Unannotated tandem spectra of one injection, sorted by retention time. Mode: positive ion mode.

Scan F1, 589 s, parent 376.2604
Peak	m/z (Th)	Abundance
1	209.183	269
2	210.197	42
3	275.167	45
4	278.217	62
5	279.128	55
6	288.262	86
7	291.193	111
8	292.337	303
9	293.264	999
10	294.251	167
11	302.195	261
12	306.225	91
13	313.267	100
14	316.204	84
15	318.256	63
16	320.196	49
17	331.269	790
18	332.198	43
19	340.386	48
20	357.365	128
21	358.287	889
22	359.250	389

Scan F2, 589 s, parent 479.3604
Peak	m/z (Th)	Abundance
1	96.068	52
2	102.128	268
3	103.131	107
4	114.997	55
5	128.954	127
6	163.051	97
7	193.062	133
8	215.933	54
9	236.241	62
10	236.909	56
11	261.031	61
12	308.197	610
13	332.194	88
14	349.902	55
15	363.984	60
16	374.244	336
17	392.255	858
18	402.239	999
19	423.134	378
20	471.207	64

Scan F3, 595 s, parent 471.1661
Peak	m/z (Th)	Abundance
1	193.009	475
2	199.070	77
3	237.117	42
4	261.166	150
5	267.204	53
6	295.130	81
7	307.097	43
8	337.284	43
9	339.291	51
10	341.188	43
11	351.390	60
12	356.268	43
13	369.302	87
14	373.259	66
15	385.166	999
16	386.210	99
17	387.320	52
18	389.360	57
19	396.289	69
20	397.448	42
21	400.454	41
22	403.183	557
23	408.383	129
24	411.155	190
25	413.468	52
26	415.319	46
27	422.447	47
28	423.460	59
29	425.196	54
30	427.121	242
31	435.280	54
32	445.012	42
33	452.704	73
34	453.423	428
35	454.335	140
36	463.466	41

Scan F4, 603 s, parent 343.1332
Peak	m/z (Th)	Abundance
1	104.986	435
2	221.029	291
3	223.051	999
4	240.205	240
5	283.077	74
6	325.310	124

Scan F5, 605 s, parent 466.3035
Peak	m/z (Th)	Abundance
1	235.119	155
2	236.128	63
3	291.195	999
4	319.177	268
5	320.185	85
6	337.188	635
7	375.252	519
8	421.244	46

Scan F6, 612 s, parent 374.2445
Peak	m/z (Th)	Abundance
1	123.104	98
2	138.067	61
3	167.196	46
4	169.139	212
5	175.051	55
6	177.024	54
7	211.221	63
8	212.208	40
9	233.254	47
10	248.965	41
11	267.197	70
12	274.234	118
13	275.235	78
14	290.259	112
15	291.265	212
16	292.295	45
17	293.195	46
18	300.347	89
19	311.279	397
20	314.249	160
21	315.208	106
22	316.237	45
23	317.245	109
24	318.208	646
25	329.378	246
26	330.158	41
27	330.847	43
28	339.178	70
29	356.308	999
30	357.318	296
31	358.198	79
32	359.169	92

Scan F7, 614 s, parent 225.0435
Peak	m/z (Th)	Abundance
1	105.034	999
2	166.958	473
3	207.175	78
4	209.029	147
5	211.009	42

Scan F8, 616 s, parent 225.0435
Peak	m/z (Th)	Abundance
1	81.073	66
2	104.971	639
3	123.112	72
4	125.097	46
5	137.148	64
6	151.165	111
7	153.171	55
8	167.132	90
9	189.187	168
10	207.171	999
11	208.234	60
12	209.088	277

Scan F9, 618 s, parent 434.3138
Peak	m/z (Th)	Abundance
1	191.065	54
2	211.104	74
3	291.141	69
4	297.198	48
5	306.315	52
6	321.022	49
7	323.094	132
8	325.042	51
9	332.328	131
10	345.246	56
11	350.350	999
12	351.328	64
13	352.157	43
14	355.365	56
15	371.398	112
16	374.185	137
17	376.345	97
18	377.249	40
19	384.360	59
20	388.304	42
21	389.365	97
22	392.400	175
23	398.455	58
24	402.420	221
25	416.394	213
26	417.243	271

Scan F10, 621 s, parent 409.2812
Peak	m/z (Th)	Abundance
1	149.090	43
2	185.227	76
3	231.118	45
4	239.200	54
5	249.238	52
6	255.273	56
7	259.269	42
8	263.179	43
9	271.132	100
10	278.111	65
11	293.213	64
12	307.340	94
13	310.303	149
14	311.297	89
15	323.968	51
16	325.029	50
17	335.305	68
18	337.382	46
19	349.308	209
20	351.316	94
21	357.355	93
22	363.223	77
23	364.270	96
24	365.819	65
25	373.290	106
26	374.402	247
27	391.347	999
28	392.408	657
29	393.949	54

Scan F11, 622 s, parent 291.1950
Peak	m/z (Th)	Abundance
1	132.944	61
2	149.057	140
3	151.005	194
4	163.076	54
5	169.102	51
6	171.089	47
7	189.056	49
8	190.097	45
9	207.069	173
10	217.126	62
11	231.133	48
12	233.186	125
13	235.177	163
14	245.112	62
15	247.124	43
16	249.058	89
17	255.262	98
18	263.226	157
19	273.137	999
20	274.194	58

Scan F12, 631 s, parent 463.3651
Peak	m/z (Th)	Abundance
1	128.871	42
2	263.257	55
3	285.232	44
4	305.151	61
5	335.194	83
6	344.926	53
7	351.207	70
8	361.233	110
9	362.370	137
10	363.735	120
11	365.365	40
12	376.346	990
13	377.420	55
14	387.288	45
15	389.206	155
16	390.387	102
17	401.654	48
18	403.310	142
19	405.331	221
20	407.184	50
21	417.180	42
22	418.289	45
23	420.370	114
24	421.399	49
25	427.418	90
26	428.310	65
27	437.189	73
28	445.281	829
29	446.137	762
30	454.833	999
31	455.437	470

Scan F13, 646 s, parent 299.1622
Peak	m/z (Th)	Abundance
1	99.046	45
2	148.985	59
3	155.114	50
4	169.154	66
5	197.067	78
6	199.091	125
7	233.249	50
8	239.250	88
9	243.163	92
10	249.294	45
11	253.244	184
12	255.208	44
13	257.146	67
14	261.302	60
15	263.233	120
16	264.056	62
17	271.206	160
18	281.242	999

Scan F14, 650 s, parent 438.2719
Peak	m/z (Th)	Abundance
1	128.954	52
2	291.195	107
3	308.197	303
4	309.201	671
5	338.233	64
6	374.242	50
7	375.248	569
8	392.255	112
9	393.258	999

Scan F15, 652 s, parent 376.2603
Peak	m/z (Th)	Abundance
1	199.118	47
2	202.188	67
3	209.196	212
4	237.069	59
5	248.004	42
6	254.161	71
7	259.130	46
8	260.113	180
9	264.248	50
10	270.197	85
11	274.237	135
12	275.259	304
13	276.182	74
14	291.145	361
15	292.137	586
16	293.159	999
17	294.255	95
18	295.345	78
19	300.184	51
20	302.188	515
21	303.229	153
22	306.342	224
23	313.223	47
24	314.328	51
25	316.765	194
26	318.264	95
27	319.158	129
28	320.884	126
29	331.338	391
30	333.319	45
31	335.284	41
32	350.898	49
33	358.210	839
34	359.352	568
35	361.272	54
36	367.840	41

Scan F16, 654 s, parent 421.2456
Peak	m/z (Th)	Abundance
1	319.192	999
2	337.176	179
3	375.305	73
4	376.309	574

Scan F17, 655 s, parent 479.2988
Peak	m/z (Th)	Abundance
1	392.269	999
2	434.424	124
3	461.378	152

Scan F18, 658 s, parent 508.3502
Peak	m/z (Th)	Abundance
1	117.035	162
2	132.008	134
3	136.989	98
4	139.154	103
5	191.100	98
6	203.221	105
7	268.210	100
8	290.295	127
9	333.260	165
10	336.205	96
11	366.328	190
12	369.182	142
13	371.208	112
14	377.445	103
15	381.251	120
16	388.306	170
17	393.441	207
18	395.483	129
19	404.128	107
20	405.308	124
21	421.455	109
22	423.008	163
23	423.719	119
24	430.429	117
25	431.467	547
26	445.480	214
27	448.115	220
28	449.234	215
29	450.353	250
30	461.496	279
31	463.220	98
32	464.162	186
33	465.519	98
34	490.490	999
35	491.367	877
36	499.587	129

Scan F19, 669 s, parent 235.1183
Peak	m/z (Th)	Abundance
1	97.099	180
2	113.047	208
3	118.080	137
4	123.165	51
5	135.003	999
6	137.066	51
7	139.169	50
8	149.083	74
9	149.965	41
10	151.156	163
11	161.132	101
12	165.072	238
13	175.057	431
14	177.105	100
15	179.105	582
16	189.165	106
17	193.021	113
18	199.185	56
19	207.146	80
20	217.138	847

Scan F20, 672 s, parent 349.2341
Peak	m/z (Th)	Abundance
1	119.087	52
2	121.083	40
3	123.037	67
4	149.110	375
5	161.043	91
6	176.997	183
7	187.208	77
8	205.141	42
9	217.150	49
10	221.179	82
11	231.205	107
12	233.185	104
13	243.290	173
14	257.269	48
15	261.202	119
16	263.224	61
17	265.297	95
18	267.203	78
19	269.171	116
20	271.247	161
21	279.113	43
22	289.329	227
23	293.018	124
24	295.225	148
25	303.208	264
26	307.347	153
27	313.224	280
28	321.282	89
29	331.296	999
30	332.361	178
31	349.239	112

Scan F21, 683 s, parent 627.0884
Peak	m/z (Th)	Abundance
1	219.194	43
2	269.028	57
3	279.209	51
4	292.216	95
5	352.103	153
6	354.135	60
7	359.986	42
8	379.314	70
9	411.338	40
10	436.327	50
11	493.317	45
12	525.327	64
13	541.139	100
14	564.991	110
15	567.120	999
16	568.312	302
17	569.342	83
18	573.458	54
19	585.195	177
20	608.892	112
21	619.065	179

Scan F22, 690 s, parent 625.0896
Peak	m/z (Th)	Abundance
1	296.044	47
2	352.207	90
3	377.256	41
4	437.361	77
5	465.354	67
6	533.098	40
7	539.035	112
8	540.137	88
9	550.856	72
10	565.116	999
11	567.466	385
12	583.094	76
13	606.729	80
14	607.605	82
15	616.284	42

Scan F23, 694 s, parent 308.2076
Peak	m/z (Th)	Abundance
1	116.976	62
2	128.954	112
3	159.098	59
4	167.959	74
5	202.947	60
6	207.113	999
7	224.140	646
8	252.052	90

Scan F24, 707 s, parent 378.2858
Peak	m/z (Th)	Abundance
1	98.934	97
2	108.082	100
3	117.090	55
4	123.070	93
5	131.989	109
6	141.173	157
7	148.962	110
8	186.065	64
9	187.136	65
10	192.208	60
11	193.078	51
12	195.086	50
13	203.077	103
14	220.092	73
15	222.092	51
16	222.961	76
17	224.253	70
18	225.032	87
19	296.001	58
20	302.056	68
21	304.165	113
22	309.238	60
23	315.282	160
24	318.158	442
25	319.117	151
26	320.323	84
27	321.282	244
28	322.386	123
29	333.291	92
30	335.014	150
31	336.376	249
32	350.684	81
33	355.113	67
34	360.295	999
35	361.330	589
36	362.118	112

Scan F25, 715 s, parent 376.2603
Peak	m/z (Th)	Abundance
1	100.023	68
2	122.896	67
3	142.942	50
4	175.070	112
5	179.113	61
6	189.090	109
7	205.009	71
8	208.121	48
9	209.079	158
10	212.022	46
11	213.133	49
12	219.145	72
13	220.258	83
14	227.158	50
15	246.080	52
16	257.226	80
17	268.168	57
18	271.338	64
19	279.315	45
20	291.159	84
21	292.236	932
22	293.236	999
23	294.198	113
24	302.210	304
25	303.332	92
26	306.219	411
27	312.813	89
28	316.236	91
29	316.964	120
30	318.169	152
31	321.778	76
32	331.376	103
33	334.168	59
34	340.212	123
35	358.275	927
36	359.330	322

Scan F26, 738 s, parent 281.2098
Peak	m/z (Th)	Abundance
1	97.045	57
2	123.094	53
3	137.131	41
4	139.067	68
5	151.141	59
6	163.149	45
7	165.053	42
8	169.139	65
9	189.228	77
10	205.194	47
11	207.202	76
12	221.162	108
13	223.100	56
14	225.126	79
15	235.129	79
16	245.169	355
17	249.202	42
18	253.258	46
19	263.186	999

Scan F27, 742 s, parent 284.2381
Peak	m/z (Th)	Abundance
1	133.081	44
2	142.860	56
3	153.959	79
4	173.181	42
5	178.047	81
6	181.149	45
7	182.222	44
8	182.973	46
9	184.163	44
10	188.072	74
11	192.111	71
12	211.224	58
13	218.222	49
14	220.251	69
15	223.142	46
16	224.017	50
17	225.119	48
18	228.135	152
19	229.118	76
20	238.271	176
21	239.175	181
22	239.927	107
23	242.197	85
24	244.139	49
25	249.940	80
26	252.302	159
27	266.230	999
28	267.228	377

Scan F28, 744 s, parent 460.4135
Peak	m/z (Th)	Abundance
1	140.038	85
2	321.319	301
3	347.410	62
4	348.278	999
5	349.347	88
6	375.069	43
7	404.276	91
8	415.384	49
9	442.058	51
10	443.364	81

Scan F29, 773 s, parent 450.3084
Peak	m/z (Th)	Abundance
1	235.276	45
2	365.087	111
3	390.351	105
4	391.417	97
5	392.332	999
6	393.289	67
7	405.437	85
8	418.423	56
9	419.441	44
10	441.150	51

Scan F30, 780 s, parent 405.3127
Peak	m/z (Th)	Abundance
1	169.034	529
2	170.052	999
3	187.188	172
4	219.153	89
5	292.210	210
6	330.144	46
7	348.248	46
8	359.358	43
9	387.324	175
10	388.249	41

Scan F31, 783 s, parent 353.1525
Peak	m/z (Th)	Abundance
1	135.041	50
2	139.161	40
3	145.070	52
4	149.053	83
5	154.174	54
6	165.071	41
7	179.188	44
8	191.193	53
9	207.219	92
10	207.885	62
11	211.269	51
12	221.250	55
13	231.211	127
14	233.126	102
15	235.227	59
16	237.259	47
17	255.246	79
18	269.217	74
19	271.288	60
20	279.268	107
21	293.332	120
22	295.325	123
23	297.283	204
24	307.309	194
25	317.351	56
26	325.220	53
27	335.344	999
28	336.366	193

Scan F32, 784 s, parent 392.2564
Peak	m/z (Th)	Abundance
1	207.114	77
2	306.182	178
3	307.185	598
4	308.196	999
5	374.245	407

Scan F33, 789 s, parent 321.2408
Peak	m/z (Th)	Abundance
1	119.091	345
2	123.077	56
3	139.095	138
4	151.172	55
5	156.087	60
6	157.156	69
7	181.171	55
8	185.112	41
9	199.083	48
10	203.147	711
11	225.141	80
12	237.258	60
13	243.100	368
14	251.198	69
15	261.197	73
16	263.158	148
17	265.268	82
18	275.235	170
19	285.338	76
20	303.201	999
21	304.183	46

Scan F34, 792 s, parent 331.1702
Peak	m/z (Th)	Abundance
1	130.118	99
2	149.087	49
3	177.089	50
4	203.233	112
5	211.172	51
6	253.056	211
7	255.101	131
8	271.239	773
9	272.207	128
10	275.308	53
11	284.996	100
12	285.964	55
13	289.229	58
14	295.150	827
15	312.255	53
16	313.210	999
17	314.225	55

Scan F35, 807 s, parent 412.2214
Peak	m/z (Th)	Abundance
1	257.090	61
2	298.080	42
3	313.153	177
4	355.151	999
5	356.159	548
6	412.221	202

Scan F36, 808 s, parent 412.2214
Peak	m/z (Th)	Abundance
1	313.256	103
2	355.180	360
3	356.193	999
4	357.124	56
5	369.256	128
6	394.331	62
7	395.329	71

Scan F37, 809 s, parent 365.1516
Peak	m/z (Th)	Abundance
1	136.967	62
2	156.058	51
3	165.171	43
4	201.203	101
5	235.181	90
6	237.260	41
7	267.218	70
8	271.298	59
9	289.283	105
10	291.214	140
11	305.316	498
12	307.238	139
13	319.180	53
14	323.190	95
15	347.372	999
16	348.327	65

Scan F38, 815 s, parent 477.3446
Peak	m/z (Th)	Abundance
1	102.128	999
2	128.954	192
3	137.124	53
4	161.086	65
5	185.041	53
6	238.868	54
7	240.836	61

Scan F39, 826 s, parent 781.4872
Peak	m/z (Th)	Abundance
1	283.185	83
2	292.222	92
3	334.410	79
4	390.257	999
5	420.413	65
6	436.953	54
7	468.369	81
8	473.227	73
9	481.499	81
10	482.421	120
11	507.287	78
12	536.365	65
13	551.345	61
14	567.306	49
15	652.229	112
16	662.432	57
17	665.538	153
18	667.516	82
19	683.696	96
20	692.387	82
21	694.979	302
22	696.072	142
23	702.505	114
24	704.854	310
25	710.845	121
26	715.715	85
27	719.286	219
28	721.442	361
29	723.379	385
30	738.409	265
31	752.030	122
32	756.329	104
33	759.648	318
34	763.463	263
35	764.329	100
36	768.604	164

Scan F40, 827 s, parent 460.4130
Peak	m/z (Th)	Abundance
1	140.069	142
2	340.163	55
3	348.374	999
4	349.360	100
5	375.234	82
6	381.322	59
7	400.404	66
8	402.658	50
9	404.329	155
10	417.376	47
11	428.260	50
12	442.366	129
13	443.344	243

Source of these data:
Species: Homo sapiens
Instrument: LTQ Orbitrap Velos
Material: primary lung fibroblasts
Treatment: icMERS-CoV infection
Time: 24 h
Method: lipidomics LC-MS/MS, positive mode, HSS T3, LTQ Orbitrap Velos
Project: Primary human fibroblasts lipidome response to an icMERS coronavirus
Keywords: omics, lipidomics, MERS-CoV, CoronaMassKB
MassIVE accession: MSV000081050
